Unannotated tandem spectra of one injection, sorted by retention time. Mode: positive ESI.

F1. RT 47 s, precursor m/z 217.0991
strong (>30%): 147.9893 157.0826 165.0108 174.9927 192.9193 211.0132
medium (5-30%): 107.9081 132.0977 132.1274 143.0128 148.0063 152.9993 153.9436 158.0926 169.9846 189.1042 197.9637 200.0469

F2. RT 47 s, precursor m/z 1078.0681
strong (>30%): 157.0841
medium (5-30%): 155.0767 158.0860 325.1505 436.8958 492.0840 598.8173 764.0242 792.8254 794.9283 820.3287 821.9655 856.4065 870.7883 883.6741 1037.7837
weak (<5%): 317.1259

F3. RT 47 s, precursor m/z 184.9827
strong (>30%): 84.9596 117.9740 125.9870 126.9631 127.9735 128.9643 133.9755 140.9898 142.9557 143.9606 143.9996 145.9505 149.0566 152.0628 159.9674 161.9683 166.9827 181.9774

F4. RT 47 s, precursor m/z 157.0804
strong (>30%): 157.0830
medium (5-30%): 83.0561 84.9569 106.9901 108.9589 115.9587 121.9166 126.9965 133.9939 142.9914 155.0345
weak (<5%): 78.0919 95.1072 112.0890 125.0015 134.0215

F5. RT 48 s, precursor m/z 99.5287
strong (>30%): 79.0179 82.0127 88.0031 88.0211 89.0030 96.0195 97.0128 97.0266 97.9895

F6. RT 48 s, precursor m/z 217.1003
strong (>30%): 118.9135 123.0795 129.0207 129.9742 130.9995 132.1009 132.1074 141.0014 152.0920 155.0417 157.0836 157.1104 164.1068 191.0439 193.0048 193.0462 204.9832 211.2045

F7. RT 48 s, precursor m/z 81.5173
strong (>30%): 79.0161

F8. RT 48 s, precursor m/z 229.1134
strong (>30%): 90.0916 99.9676 138.0904 145.9551 151.0971 156.9758 173.1176 178.0014 179.0358 183.1089 186.9555 187.9180 189.9396 204.9623 207.9688 211.1086 212.1050 229.1164

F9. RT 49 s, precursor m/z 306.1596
strong (>30%): 86.0979 102.0510 127.0412 134.0490 148.0836 158.1374 175.0719 178.0837 182.9988 198.0642 210.8980 219.1312 229.1142 260.0500 283.0317 291.0227 306.1636
medium (5-30%): 259.0112

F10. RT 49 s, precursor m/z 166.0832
strong (>30%): 120.0802 166.0860
medium (5-30%): 121.0821 125.9838
weak (<5%): 84.9571 91.0567 107.0487 109.0271 120.0162 120.9819 122.0855 123.0329 131.0464 138.0648 139.0159 143.9985 148.0736 149.0563

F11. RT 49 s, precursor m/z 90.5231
strong (>30%): 88.0211
medium (5-30%): 79.0159
weak (<5%): 77.8895

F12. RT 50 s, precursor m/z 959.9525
strong (>30%): 959.9594
medium (5-30%): 156.0318 242.0308 316.8803 320.0128 394.8280 429.8922 492.0912 503.1325 545.1390 616.0022 618.7120 709.8940 777.3204 781.1038 808.2915 909.7684 958.0135

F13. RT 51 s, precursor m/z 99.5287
strong (>30%): 88.0233 97.0069 97.0282

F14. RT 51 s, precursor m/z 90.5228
strong (>30%): 79.0185 88.0224
medium (5-30%): 79.0338

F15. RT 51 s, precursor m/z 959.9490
strong (>30%): 228.1150 237.9306 450.9251 529.9863 534.0029 623.3652 624.9214 641.9266 687.7825 722.4913 742.3716 800.7676 941.4974 948.9134 958.0065
medium (5-30%): 386.1684 817.1949

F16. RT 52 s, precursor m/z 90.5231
strong (>30%): 78.9842 79.0167 82.0163 88.0232

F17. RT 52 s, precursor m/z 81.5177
strong (>30%): 79.0162
medium (5-30%): 79.1240 79.1400 79.2976 79.7040

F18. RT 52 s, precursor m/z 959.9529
strong (>30%): 126.0270 157.0805 186.0700 188.0789 318.8395 360.0502 366.1331 376.7309 434.7968 506.9440 560.8462 605.0272 677.1553 828.1782 835.0425 926.3895 957.9658 959.9523

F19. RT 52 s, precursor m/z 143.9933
strong (>30%): 83.0487 84.9589 97.0618 99.0563 102.9667 108.0879 121.9780 122.0162 125.9861 126.9559 127.0456 141.0487 143.9925
medium (5-30%): 94.0483 115.9995

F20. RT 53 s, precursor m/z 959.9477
strong (>30%): 225.1189 447.0663 485.0444 507.4906 514.8476 520.8939 619.7478 694.0285 712.9259 745.8677 759.9680 881.7444 957.9739 959.9584
medium (5-30%): 327.1554 819.1302 825.0306 865.9069

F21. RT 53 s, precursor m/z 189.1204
strong (>30%): 84.9567 109.0625 111.0460 120.9732 125.0925 125.9919 130.0490 132.1005 136.0913 141.9601 143.1184 143.9949 157.0504 163.9435 166.1245 167.9624 170.0828 189.1239

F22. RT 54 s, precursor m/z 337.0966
strong (>30%): 82.0252 85.1035 100.0750 181.0706 194.0484 196.0692 197.9800 206.9882 218.9417 254.0129 261.1068 264.9284 267.1520 282.9879 294.8786 309.0889 319.1095 330.9969

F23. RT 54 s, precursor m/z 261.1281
strong (>30%): 143.9924 203.0868 261.1299
medium (5-30%): 85.1017 114.0697 118.9460 123.0772 139.9351 144.9541 153.0876 167.0827 173.0416 217.1138 219.0565 220.9370 243.1532 247.1481 254.0573

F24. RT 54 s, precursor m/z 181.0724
strong (>30%): 97.9639 109.0584 134.0581 134.9445 135.0115 136.0728 138.0580 139.9587 141.9590 151.1068 159.9698 161.9695 163.0579 165.0539 179.0516 181.0731
medium (5-30%): 132.9704 163.9588

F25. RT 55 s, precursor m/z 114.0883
strong (>30%): 114.0908
medium (5-30%): 85.0649 86.0535 86.0664 96.0818
weak (<5%): 102.0156

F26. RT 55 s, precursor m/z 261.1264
strong (>30%): 132.1019 167.0672 197.1345 237.0778 261.1281
medium (5-30%): 105.0267 110.1042 116.0722 137.1334 153.0186 186.0047 189.1147 219.0564 226.9770 239.8746 243.2338 243.9918 244.1441

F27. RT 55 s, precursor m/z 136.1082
strong (>30%): 91.0803 93.9575 97.9894 110.0311 117.9344 125.0435 127.0388
medium (5-30%): 117.0413 124.8366 127.1016

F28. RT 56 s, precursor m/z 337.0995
strong (>30%): 337.1044
medium (5-30%): 114.0929 120.0728 157.1026 158.0820 191.0847 193.0624 205.0226 214.0364 229.9458 240.0316 250.9545 296.8671 300.9238 308.1234 314.6980 316.1437 333.1397

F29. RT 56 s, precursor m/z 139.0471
strong (>30%): 82.0251 88.0216 96.0544 99.0303 115.9649 116.9766 119.9595 119.9943 121.0388 122.0415 128.9480

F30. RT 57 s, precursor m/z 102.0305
strong (>30%): 79.0160 88.0217 97.0271
medium (5-30%): 79.9973 82.0179 84.9597 89.0197 91.0061 91.0232 100.0312
weak (<5%): 82.0756 99.9714

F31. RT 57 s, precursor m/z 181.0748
strong (>30%): 112.0296 135.0784 141.9564 181.0723
medium (5-30%): 95.9686 113.9611 123.0439 136.0749 138.9642 139.9585 144.9874 147.0726 153.0208 155.0488 157.9769 159.9758 163.0577 172.1001

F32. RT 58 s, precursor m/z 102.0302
strong (>30%): 79.0174 84.9567 88.0226 97.0284 100.0324
medium (5-30%): 78.0090 87.8686 87.9997 88.0702 91.0262
weak (<5%): 90.9207

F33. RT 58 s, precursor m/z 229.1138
strong (>30%): 118.0875 130.9993 139.9844 169.0494 183.1118 186.9803 187.9259 196.1331 209.9940 229.1164
medium (5-30%): 84.0426 108.8692 144.0018 156.9855 163.9339 175.1133 191.0050 211.0995

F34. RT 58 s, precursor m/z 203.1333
strong (>30%): 99.0740 99.9694 143.9923 186.9513 188.0734 193.0819 203.1359
medium (5-30%): 114.0526 132.1004 144.0735 146.0545 158.0796 159.0997 166.9951 181.0410 185.0091 193.0487 193.1012

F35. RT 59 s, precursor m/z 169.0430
strong (>30%): 109.0598 117.0370 117.9582 123.0750 128.0210 128.9550 132.9818 137.0426 144.9924 147.0052 149.9591 150.0103 150.0907 152.0771 153.1220 158.0297 166.0578 167.0672

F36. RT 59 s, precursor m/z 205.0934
strong (>30%): 188.0706
medium (5-30%): 102.9626 115.9587 116.0830 118.0632 130.0875 146.0614 158.9944 160.0753 169.0255 170.0543 177.9800 181.0492 183.1090 186.0726 188.9670 195.0922 205.0913

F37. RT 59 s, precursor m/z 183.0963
strong (>30%): 97.9676 141.9565 155.0763 159.9664 161.9680 183.0992
medium (5-30%): 97.9895 102.0880 127.0007 127.9692 136.0774 137.9738 141.0131 143.0173 164.9798 165.0945 174.0615 179.9823

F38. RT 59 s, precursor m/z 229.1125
strong (>30%): 84.0419 97.9934 115.0838 118.0849 138.0977 145.9580 163.9614 169.0850 170.0101 183.1129 186.9614 187.1329 188.9859 194.9727 207.1400 208.1352 210.1586 223.0156

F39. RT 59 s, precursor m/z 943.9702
strong (>30%): 255.0735 269.1041 457.0101 489.3055 534.9000 554.9603 579.5222 609.9273 656.9799 687.9754 705.4951 740.5397 760.4564 801.7702 905.8536 915.7341 936.9835 940.7523

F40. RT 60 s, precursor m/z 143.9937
strong (>30%): 84.9587 97.0441 97.1010 104.0073 122.0233 125.0969 125.9857 143.9949

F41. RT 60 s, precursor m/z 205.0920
strong (>30%): 188.0705
medium (5-30%): 112.0445 114.9642 130.0608 142.0624 144.0801 146.0611 159.0930 165.0948 169.1212 175.0265 189.0705
weak (<5%): 132.0769 160.1131 163.9563 170.0672 188.1049 188.1361

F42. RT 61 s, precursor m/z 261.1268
strong (>30%): 99.0437 116.0294 116.9488 132.0951 181.0867 189.1257 192.9769 198.0276 203.0641 215.0191 215.0541 219.0536 219.1036 222.9204 224.1613 242.1549 243.1346 244.0789

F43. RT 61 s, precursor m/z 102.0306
strong (>30%): 79.0154 88.0220 97.0270
medium (5-30%): 84.9567 89.0241 91.0233 92.0802 98.0348 100.0296

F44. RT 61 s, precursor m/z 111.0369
strong (>30%): 79.0178 88.0237 98.0052 99.0158
medium (5-30%): 81.9639 90.0065 97.0270 97.0715 100.0073 100.0341 101.0550 105.9937 106.8931 107.0186

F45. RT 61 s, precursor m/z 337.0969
strong (>30%): 115.0859 153.0014 166.0731 181.1215 188.0691 212.0758 234.1542 237.0135 237.0686 241.0969 267.1422 275.0493 284.0435 293.1756 296.0109 312.9638 331.2068 335.1836

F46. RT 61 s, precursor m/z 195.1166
strong (>30%): 89.0593 109.0604 110.9601 117.0930 133.0897 135.0462 136.0576 138.0640 151.0480 153.0506 154.9673 158.1222 168.0720 173.0385 173.9880 175.9888 189.9998 192.0574

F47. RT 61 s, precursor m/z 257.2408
strong (>30%): 96.0760 156.9232 239.1385 257.2436
medium (5-30%): 95.0856 98.1176 143.0982 162.1417 187.0403 193.0405 195.1728 196.9117 197.0486 212.0990 213.1263 216.0710 247.0109 247.0793

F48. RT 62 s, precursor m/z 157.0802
strong (>30%): 157.0826
medium (5-30%): 106.9919 110.0684 115.0774 121.0323 128.9912 131.0085 133.0277 137.0206 139.0724 147.0318 148.9858
weak (<5%): 97.0618 114.9664 115.9608 152.9546

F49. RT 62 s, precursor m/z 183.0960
strong (>30%): 141.9598 183.0986
medium (5-30%): 97.9683 98.9711 101.9513 102.0900 103.0980 113.9652 115.9630 117.9805 136.0784 138.0369 138.1258 139.9963 143.9594 151.0383 159.9707 161.9692

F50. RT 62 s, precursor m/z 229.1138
strong (>30%): 145.9514 183.1129 187.0240 197.1268 229.1130
medium (5-30%): 85.1017 90.9474 118.0812 127.9377 145.9286 148.0520 163.9639 167.0750 168.9918 169.0462 170.9951 183.1440 193.0544

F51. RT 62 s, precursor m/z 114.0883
strong (>30%): 114.0891
medium (5-30%): 100.9902 102.0056 110.9789

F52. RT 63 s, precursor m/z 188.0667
strong (>30%): 146.0613 188.0702
medium (5-30%): 76.9334 84.9584 101.9625 109.0271 118.0666 119.9737 121.9690 123.0793 127.9714 142.0596 144.0448 144.0878 145.9601 169.0914 170.0801 174.0587

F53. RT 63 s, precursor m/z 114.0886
strong (>30%): 114.0894
medium (5-30%): 90.9473 92.0783 97.0656 110.9747

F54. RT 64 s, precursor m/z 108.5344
strong (>30%): 96.0291 98.5117 106.0346

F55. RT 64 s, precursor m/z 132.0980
strong (>30%): 84.9556 86.0996 87.0478 89.1193 104.0073 108.9565 111.0187 113.0579 113.9619 114.1015 115.0687 115.0881 117.0542 124.0705 130.0193
medium (5-30%): 91.0821 114.0590 118.1268

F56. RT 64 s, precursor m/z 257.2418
strong (>30%): 89.0535 97.0068 109.0999 115.0879 121.1001 144.1093 157.0827 198.0415 199.0763 205.0370 210.0603 215.0511 219.9528 231.0126 235.9941 239.1261 241.0473 257.2425

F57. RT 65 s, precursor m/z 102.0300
strong (>30%): 79.0165 88.0225 97.0258
medium (5-30%): 84.9566 88.1188 91.0214 92.8879 100.0319
weak (<5%): 95.1069

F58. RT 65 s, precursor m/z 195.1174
strong (>30%): 95.0507 133.0644 133.0836 136.0672 137.0740 138.0649 149.0878 151.0089 153.1343 153.9481 164.0760 172.9447 176.0363 176.9856 177.1604 181.0732 185.0098 192.0683

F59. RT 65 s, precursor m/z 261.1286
strong (>30%): 183.0955 243.1353 261.1251
medium (5-30%): 143.1005 144.0473 162.0074 167.9920 180.0356 183.0605 184.0636 191.0547 215.0366 216.0593 219.0476 220.0591 221.0523 221.1055 259.2127

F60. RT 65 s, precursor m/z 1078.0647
strong (>30%): 157.0837
medium (5-30%): 158.0772 320.9394 334.1107 503.1105 529.7844 555.0071 579.7424 650.2682 720.8655 806.5276 864.0920 869.9875 897.9816 903.9495 922.0005 967.8277 1056.9169

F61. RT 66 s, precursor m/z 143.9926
strong (>30%): 84.9593 85.0209 85.0576 97.9875 100.9870 103.0272 116.0058 117.9777 122.0183 122.0988 125.0924 125.9829 126.0045 127.0781 134.0373 143.9959
medium (5-30%): 97.0245 137.0356

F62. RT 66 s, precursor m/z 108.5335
strong (>30%): 77.5229 89.5200 91.0271 97.5129 98.5091
medium (5-30%): 96.0077 97.8181 98.5616 100.2543

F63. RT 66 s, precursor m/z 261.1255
strong (>30%): 96.9951 132.1042 147.0559 151.0823 154.9325 163.0147 171.0080 174.9910 189.0538 193.0045 193.0405 200.0746 208.8794 214.1095 221.0404 243.2307 247.0292 259.1230

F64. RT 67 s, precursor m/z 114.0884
strong (>30%): 114.0902
medium (5-30%): 97.0646 99.0008 99.0523 111.9750

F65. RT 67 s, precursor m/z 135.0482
strong (>30%): 89.0573 100.0292 107.0104 117.0887 125.0012 129.0341 135.0508

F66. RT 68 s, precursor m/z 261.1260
strong (>30%): 84.0784 97.0970 125.9844 130.9948 181.0625 183.0928 183.1386 184.1068 185.0126 188.0624 198.1093 214.1415 215.0687 222.0091 234.0324 237.0717 239.0062 243.1269

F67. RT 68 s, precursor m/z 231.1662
strong (>30%): 90.9018 107.0454 143.9948 144.9612 160.0300 160.9932 173.0983 185.0803 185.1642 190.9584 198.1319 221.0612 231.1649
medium (5-30%): 95.0837 118.0793 140.0010 151.1459 181.9393

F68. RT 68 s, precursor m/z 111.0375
strong (>30%): 79.0160 88.0217 90.9910 99.0087 106.0388
medium (5-30%): 77.9985 95.0468 97.0108 97.0245 98.0032 99.9456 100.0073 100.0312 100.8810 102.0297 107.8500 109.0168

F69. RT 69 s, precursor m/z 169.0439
strong (>30%): 135.0486 169.0462
medium (5-30%): 93.0703 97.9934 109.0626 113.0686 115.0197 126.9805 127.9873 128.9505 130.0603 139.0372 145.0572 147.0318 147.0560 150.0444 153.0851 161.0488

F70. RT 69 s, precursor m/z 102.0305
strong (>30%): 79.0172 88.0222 97.0263
medium (5-30%): 75.0097 83.0650 84.0127 84.9695 85.0705 91.0283
weak (<5%): 83.9215

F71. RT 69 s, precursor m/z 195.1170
strong (>30%): 84.0784 111.0062 132.0402 135.0786 138.0650 140.1141 144.0378 149.0101 149.0563 151.0432 151.0897 153.0162 153.0433 153.0728 168.0798 172.9735 176.9910 191.0630

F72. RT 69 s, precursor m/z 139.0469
strong (>30%): 121.0346 139.0471
medium (5-30%): 79.0213 95.9707 97.9934 116.9746 120.0447 127.0366 130.0285

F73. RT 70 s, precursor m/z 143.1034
strong (>30%): 84.9608 91.0157 97.9658 108.0878 120.0403 121.9933 122.0351 125.0954 125.9844 132.0356 133.0759 143.1051
medium (5-30%): 83.9507 103.9992 110.0708 114.9664 124.8388 133.9821

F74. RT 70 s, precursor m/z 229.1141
strong (>30%): 96.0799 105.0308 112.9903 114.9749 118.0870 141.0888 153.0876 177.9879 181.0867 183.1108 184.1176 185.0884 186.9505 189.1229 196.0497 198.1285 208.0232 210.0951

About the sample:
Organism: Homo sapiens
Acquired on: maXis
Study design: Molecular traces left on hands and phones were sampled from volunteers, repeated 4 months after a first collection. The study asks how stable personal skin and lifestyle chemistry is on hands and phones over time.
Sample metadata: method: maXis Impact, ESI positive; extract: ethanol-water (1:1); time: 4 months after first collection (Time2); material: hand skin swab
Data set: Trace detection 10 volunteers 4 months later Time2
